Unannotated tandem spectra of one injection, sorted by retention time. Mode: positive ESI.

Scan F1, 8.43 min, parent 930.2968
{"m_z": [616.174,617.179,619.202,557.162,618.183,593.822,635.163,398.095,732.106,431.173],
 "ab": [100,30,15,12,11,9,9,8,8,8]}

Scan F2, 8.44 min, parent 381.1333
{"m_z": [381.128,338.110,224.947,197.968,247.076,354.081,270.123,231.156,379.247,199.037],
 "ab": [100,15,9,9,9,9,8,8,8,8]}

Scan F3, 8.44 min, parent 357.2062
{"m_z": [357.201,355.185,340.056,317.090,310.189,135.118,346.084,165.078,229.091,295.150],
 "ab": [100,23,18,17,15,15,14,13,13,13]}

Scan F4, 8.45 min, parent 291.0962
{"m_z": [291.097,213.048,186.038,215.045,173.025,203.044,147.026,247.119,271.051,231.171],
 "ab": [100,68,23,21,18,17,17,16,14,14]}

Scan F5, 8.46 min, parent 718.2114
{"m_z": [658.187,632.169,659.187,718.206,633.173,660.195,184.076,631.159,600.184,672.135],
 "ab": [100,62,53,38,21,21,20,18,15,14]}

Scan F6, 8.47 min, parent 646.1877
{"m_z": [644.011,646.185,603.174,337.102,448.213,591.122,631.161,102.069,613.256,303.926],
 "ab": [100,18,8,8,8,8,7,7,6,6]}

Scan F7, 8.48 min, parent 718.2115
{"m_z": [658.188,659.191,718.212,632.176,633.175,572.157,599.176,603.176,309.184,660.172],
 "ab": [100,61,42,41,25,20,20,19,17,17]}

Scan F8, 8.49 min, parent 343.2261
{"m_z": [343.225,341.208,185.132,115.076,257.013,341.253,132.984,304.131,269.084,285.194],
 "ab": [100,33,10,9,9,9,9,9,9,9]}

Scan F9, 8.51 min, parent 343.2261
{"m_z": [343.223,341.207,283.164,149.014,128.988,267.194,237.088,287.082,144.099,145.033],
 "ab": [100,23,7,7,7,7,7,7,6,6]}

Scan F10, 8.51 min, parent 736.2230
{"m_z": [658.186,718.206,644.007,659.188,719.207,632.169,614.154,736.215,660.188,617.156],
 "ab": [100,80,66,57,51,42,21,18,18,17]}

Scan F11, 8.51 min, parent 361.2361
{"m_z": [361.233,359.216,257.003,227.059,298.923,228.898,186.925,172.117,241.029,341.207],
 "ab": [100,27,11,11,11,11,11,10,10,10]}

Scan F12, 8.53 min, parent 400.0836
{"m_z": [391.077,392.072,166.991,362.072,378.007,357.203,400.079,278.967,355.971,276.082],
 "ab": [100,49,35,33,29,28,26,24,22,21]}

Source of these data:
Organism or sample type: Streptococcus pneumoniae
Mass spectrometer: maXis
Material: biofilm extract
Study: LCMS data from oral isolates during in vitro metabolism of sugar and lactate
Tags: oral bacteria
